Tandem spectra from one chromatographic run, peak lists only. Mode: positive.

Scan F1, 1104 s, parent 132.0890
strong (>30%): 88.0045 89.0021 97.0098 98.0074 117.9597 132.0891
medium (5-30%): 92.0578 100.0141 115.9642 118.9675
weak (<5%): 78.9991 79.9969 86.0964 88.0758 117.0656 118.0170 130.0738

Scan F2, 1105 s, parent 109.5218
strong (>30%): 87.0042
medium (5-30%): 72.9373 74.9977 77.9989 96.0095
weak (<5%): 65.9926 71.9404 86.0065 90.9477 98.0140

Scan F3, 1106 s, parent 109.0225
strong (>30%): 77.0012 86.0066
medium (5-30%): 67.0545 95.0119
weak (<5%): 67.9959 70.9421 74.9978 81.0701 88.9525 106.9630 109.0226

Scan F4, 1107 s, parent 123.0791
strong (>30%): 82.0527 123.0806
medium (5-30%): 51.0199 81.0701

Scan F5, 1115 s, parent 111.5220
strong (>30%): 88.0046 89.0021 97.0104 98.0076 100.0114
medium (5-30%): 77.9492 81.9210

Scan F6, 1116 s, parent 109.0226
strong (>30%): 86.0066
medium (5-30%): 67.0545 77.0012
weak (<5%): 104.0936

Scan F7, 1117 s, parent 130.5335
strong (>30%): 77.9989 87.0042 113.9639
medium (5-30%): 68.9935 110.0203
weak (<5%): 72.9372 90.9478 96.0095 108.9586

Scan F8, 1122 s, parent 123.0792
strong (>30%): 81.0700 82.0525 123.0806
medium (5-30%): 61.9723

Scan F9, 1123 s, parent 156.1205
strong (>30%): 105.0733 133.1044
medium (5-30%): 59.0316 77.0419 87.0627 93.0367
weak (<5%): 62.9902 66.9254 75.0263 115.0947

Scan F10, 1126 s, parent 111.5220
strong (>30%): 75.0973 82.0222 88.0043 89.0022

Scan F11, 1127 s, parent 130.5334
strong (>30%): 77.9989 87.0042 113.9639
medium (5-30%): 110.0202
weak (<5%): 68.9935 72.9372 90.9479 96.0096 108.9585

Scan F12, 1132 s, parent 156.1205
strong (>30%): 105.0733
medium (5-30%): 59.0316 77.0419 87.0625 133.1045
weak (<5%): 75.0264 93.0372 115.0944 128.0892

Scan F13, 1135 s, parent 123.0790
strong (>30%): 82.0528 123.0807
medium (5-30%): 52.9709 81.0702

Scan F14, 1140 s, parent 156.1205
strong (>30%): 105.0733 133.1045
medium (5-30%): 59.0315 77.0419 87.0628
weak (<5%): 75.0264 93.0365 115.0942 128.0889

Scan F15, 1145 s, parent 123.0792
strong (>30%): 82.0528
medium (5-30%): 123.0803
weak (<5%): 81.0701

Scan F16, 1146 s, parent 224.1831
strong (>30%): 77.0420 91.0577 119.0890 155.9751 177.9566 200.9727 201.1672
medium (5-30%): 59.0316 61.0108 73.0469 75.0263 93.0369 102.9481 113.9638 114.9484 132.9592 141.9588 142.1048 156.9829 159.9692 182.9626 224.1836

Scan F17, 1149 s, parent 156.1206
strong (>30%): 77.0419 105.0733
medium (5-30%): 59.0316 62.9900 87.0627 93.0369 128.0893 133.1046
weak (<5%): 75.0263 81.0005 98.0477 115.0947 121.0680 123.0837 139.0746 156.1211

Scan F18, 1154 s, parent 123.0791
strong (>30%): 82.0528
medium (5-30%): 123.0806
weak (<5%): 95.0861

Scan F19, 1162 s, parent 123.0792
strong (>30%): 82.0527
medium (5-30%): 123.0799

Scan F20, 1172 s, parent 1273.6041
strong (>30%): 581.2435 637.3062 1273.6062
medium (5-30%): 147.1170
weak (<5%): 91.0537 98.9837 141.0702 151.0148 175.0156 337.0231 525.1786

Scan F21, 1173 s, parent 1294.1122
strong (>30%): 637.3060 638.3093 659.2905 660.2934
medium (5-30%): 147.1178 337.0237 493.0104 581.2415 639.3073 654.3256 661.2979 703.4008 745.6180
weak (<5%): 90.0385 112.1057 213.0868 478.7181 546.3752

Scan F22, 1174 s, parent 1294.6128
strong (>30%): 637.3063 638.3104 639.3141 659.2883 660.2921 661.2929
medium (5-30%): 147.1169 337.0229 581.2441 582.2493 640.3201 654.3312 655.3373 975.9554 976.4645 1274.5835
weak (<5%): 91.0544 338.0262 418.1815 656.3415 841.7418 1181.9811

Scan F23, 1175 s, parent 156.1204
strong (>30%): 77.0419 105.0732
medium (5-30%): 59.0315 87.0626 93.0368 128.0891 133.1045
weak (<5%): 62.9901 75.0262 81.0003 98.0476 100.0578 115.0946 156.1210

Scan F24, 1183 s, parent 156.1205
strong (>30%): 77.0419 105.0733
medium (5-30%): 59.0317 75.0262 87.0625 133.1049
weak (<5%): 62.9897 93.0366 98.9702 99.0930

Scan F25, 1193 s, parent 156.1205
strong (>30%): 77.0419 105.0733
medium (5-30%): 59.0316 62.9901 87.0625 93.0370 128.0892 133.1046 139.0745
weak (<5%): 75.0263 81.0005 98.0477 100.0577 115.0944 156.1209

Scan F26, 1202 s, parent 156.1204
strong (>30%): 77.0418 105.0733 133.1049
medium (5-30%): 59.0316 75.0262 87.0625 93.0369 98.0476 115.0943 139.0740
weak (<5%): 79.9000 128.0631

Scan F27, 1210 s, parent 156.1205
strong (>30%): 77.0421 105.0733
medium (5-30%): 59.0316 87.0626 98.0475 133.1044 139.0740

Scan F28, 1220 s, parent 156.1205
strong (>30%): 77.0418 105.0734 133.1046
medium (5-30%): 59.0316 62.9900 87.0626 93.0370 98.0476 110.0711 139.0740
weak (<5%): 50.9327 67.9936 75.0263

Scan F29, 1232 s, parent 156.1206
strong (>30%): 77.0419 98.0477 105.0734 133.1051 139.0744
medium (5-30%): 59.0316 75.0264 99.0659 114.0662
weak (<5%): 56.9286

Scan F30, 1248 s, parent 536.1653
strong (>30%): 73.0470 91.0576 167.0555 266.9991 299.0620 503.1074 519.1379 536.1661
medium (5-30%): 149.0450 225.0426 281.0523 283.0318 344.9761 359.0278 415.0382
weak (<5%): 61.0107 64.9510 146.0433 239.0949 285.0159 314.7570 389.3651

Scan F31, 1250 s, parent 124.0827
strong (>30%): 56.0499 83.0606
medium (5-30%): 79.0835

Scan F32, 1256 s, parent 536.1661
strong (>30%): 73.0470 91.0574 149.0454 167.0557 283.0318 299.0623 503.1093 519.1377 536.1657
medium (5-30%): 225.0434 265.0191 266.9991 281.0515 344.9764 415.0374
weak (<5%): 96.0358 185.0510 223.0635 326.9639 359.0292 428.0358 528.0276

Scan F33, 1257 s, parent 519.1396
strong (>30%): 73.0471 91.0576 299.0620
medium (5-30%): 149.0450 167.0556 225.0432 266.9995 281.0522 283.0305 344.9758 359.0297 415.0370 503.1086 519.1385
weak (<5%): 61.0108 223.0634 239.0959 265.0220 297.0850 341.0192 425.3225

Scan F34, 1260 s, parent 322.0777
strong (>30%): 299.0621
medium (5-30%): 73.0470 91.0576 225.0430 266.9995 281.0515 283.0302

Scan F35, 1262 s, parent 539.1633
strong (>30%): 73.0470 91.0576 300.0625 301.0604 302.0596 418.0361 506.1089 522.1393 539.1639
medium (5-30%): 74.0465 75.0439 149.0454 151.0417 167.0553 268.0005 283.0505 286.0313 299.0627 347.9781 361.0266 362.0255 417.0346

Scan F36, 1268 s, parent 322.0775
strong (>30%): 299.0621
medium (5-30%): 73.0469 91.0576 225.0433 266.9996 281.0511 283.0302

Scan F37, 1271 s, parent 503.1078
strong (>30%): 73.0470 91.0576 149.0452 167.0556 299.0617 344.9769 503.1081
medium (5-30%): 267.0003 281.0508 283.0300 359.0300 415.0360
weak (<5%): 56.0278 152.8421 172.9955

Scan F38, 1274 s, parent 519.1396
strong (>30%): 73.0470 91.0576 299.0621 415.0379 503.1082
medium (5-30%): 149.0454 167.0557 225.0429 266.9996 281.0516 283.0306 344.9758 359.0297 519.1398
weak (<5%): 239.0948 265.0203 326.9670

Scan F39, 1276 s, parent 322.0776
strong (>30%): 299.0620
medium (5-30%): 73.0471 91.0576 266.9991 281.0508 283.0303
weak (<5%): 225.0431 322.0779

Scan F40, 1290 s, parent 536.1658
strong (>30%): 73.0471 91.0575 149.0454 167.0556 299.0624 503.1094 519.1398 536.1682
medium (5-30%): 225.0429 266.9995 281.0504 283.0314 344.9771 359.0296 415.0380
weak (<5%): 136.8760 207.1193 218.9963 252.2945 265.0202 336.9496

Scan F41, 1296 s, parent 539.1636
strong (>30%): 73.0472 91.0576 167.0558 299.0620 300.0624 301.0592 302.0613 418.0352 506.1053 522.1389 539.1656
medium (5-30%): 74.0505 149.0452 168.0563 185.8749 268.9975 269.9978 308.8974 346.9735 390.0224 416.0401 417.0381

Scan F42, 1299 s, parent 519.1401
strong (>30%): 73.0470 91.0576 299.0622 415.0370 503.1083
medium (5-30%): 149.0448 167.0555 225.0431 266.9996 281.0518 283.0304 344.9770 359.0300 519.1410
weak (<5%): 57.9014 189.8880 221.0838 223.0620 227.0230 242.1126 395.2409

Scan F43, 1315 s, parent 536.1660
strong (>30%): 73.0470 91.0576 299.0621 503.1073 536.1668
medium (5-30%): 149.0453 167.0550 225.0436 266.9983 281.0510 283.0308 344.9781 415.0369 519.1415
weak (<5%): 164.9221 187.1414 359.0294

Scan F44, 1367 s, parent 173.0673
strong (>30%): 82.0140 100.0245 122.0194 150.0144
medium (5-30%): 80.9930 99.0034 100.1123 104.0089 118.0351 123.0406 132.0037
weak (<5%): 60.9867 78.9973 108.9878

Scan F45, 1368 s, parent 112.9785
strong (>30%): 90.0009 99.0062
medium (5-30%): 71.9520
weak (<5%): 61.9282 80.9956 88.8999

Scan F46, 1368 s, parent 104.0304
strong (>30%): 60.9581 81.0143
medium (5-30%): 72.0093 90.0197
weak (<5%): 97.0066

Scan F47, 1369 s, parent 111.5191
strong (>30%): 88.0045 89.0020 98.0075 100.0111
medium (5-30%): 67.9902 97.0099
weak (<5%): 85.9285

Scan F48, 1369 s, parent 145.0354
strong (>30%): 62.9294 121.9664 122.0195
medium (5-30%): 60.9868 78.9972 81.0146 97.0078 99.0034 103.9559 104.0088
weak (<5%): 60.9580 72.0091 80.9928 145.0352

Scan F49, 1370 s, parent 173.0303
strong (>30%): 122.0195 150.0145
medium (5-30%): 80.9928 99.0035 104.0088 132.0038
weak (<5%): 60.9869 78.9972 97.0079 108.9879 126.9982 145.0355 173.0306

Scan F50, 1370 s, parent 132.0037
strong (>30%): 88.0045 89.0021 97.0098 115.9644
medium (5-30%): 78.9991 79.9968 98.0074 99.0035 100.0145 116.9724 117.9601 122.0195
weak (<5%): 57.9354 91.0088 112.0183 116.9609 116.9665 118.9680

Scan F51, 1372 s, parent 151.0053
strong (>30%): 68.9524 86.9929 100.0246 105.0035 128.0195
medium (5-30%): 68.9823 82.0140 87.0043 110.0087 113.9638 118.0353 118.9843 123.0140 127.9893 146.0302
weak (<5%): 77.9988 123.0405 131.9749

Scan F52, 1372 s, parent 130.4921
strong (>30%): 77.9989 87.0042 113.9639
medium (5-30%): 85.0070 96.0095
weak (<5%): 67.9352 68.9935 72.9373 90.9478 126.9723

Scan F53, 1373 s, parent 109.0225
strong (>30%): 86.0065
medium (5-30%): 77.0013 88.9529 95.0119
weak (<5%): 70.9420

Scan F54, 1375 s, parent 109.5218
strong (>30%): 77.9989 87.0042
medium (5-30%): 65.9926 74.9978 90.9480 96.0094
weak (<5%): 68.9936 72.9373

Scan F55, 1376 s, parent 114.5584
strong (>30%): 71.0293
medium (5-30%): 62.0241 80.0346
weak (<5%): 58.9982 82.0139 100.0246

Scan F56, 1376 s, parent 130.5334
strong (>30%): 77.9989 87.0042 113.9639
medium (5-30%): 96.0095
weak (<5%): 68.9936 72.9372 85.0071 90.9478

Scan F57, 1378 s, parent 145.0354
strong (>30%): 122.0195
medium (5-30%): 60.9868 62.9294 78.9973 80.9929 97.0078 104.0088 121.9664
weak (<5%): 81.0145 99.0035 145.0357

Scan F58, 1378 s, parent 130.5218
strong (>30%): 77.9989 87.0042 113.9639
medium (5-30%): 96.0095
weak (<5%): 68.9935 72.9372 85.0070 90.9479

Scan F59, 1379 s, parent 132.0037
strong (>30%): 88.0044 89.0022 97.0098 115.9642 122.0198
medium (5-30%): 72.9374 78.9992 80.9928 98.0076 99.0035 100.0140 109.0196 116.9729 117.9595 117.9756 118.9675

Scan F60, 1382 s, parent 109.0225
strong (>30%): 86.0066
medium (5-30%): 77.0013
weak (<5%): 70.9421 88.9526 95.0120

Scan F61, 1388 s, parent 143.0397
strong (>30%): 70.0128 79.0180
medium (5-30%): 56.9652 61.0075 88.0233
weak (<5%): 97.0079 102.0340 120.0238

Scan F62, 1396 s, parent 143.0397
strong (>30%): 56.9652 70.0128 79.0180
medium (5-30%): 61.0075 88.0233
weak (<5%): 102.0340 120.0238

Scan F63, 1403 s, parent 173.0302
strong (>30%): 99.0035 122.0195 150.0144
medium (5-30%): 80.9929 97.0077 104.0086 126.9983 132.0037 149.9800 173.0301
weak (<5%): 78.9972 107.9507 125.9614 130.9668 145.0352 148.9774

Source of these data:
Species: Camellia sinensis
Mass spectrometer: Thermo Q-Exactive Focus
Study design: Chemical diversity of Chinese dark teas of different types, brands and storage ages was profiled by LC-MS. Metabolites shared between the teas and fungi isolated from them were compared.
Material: dark tea leaves
Study: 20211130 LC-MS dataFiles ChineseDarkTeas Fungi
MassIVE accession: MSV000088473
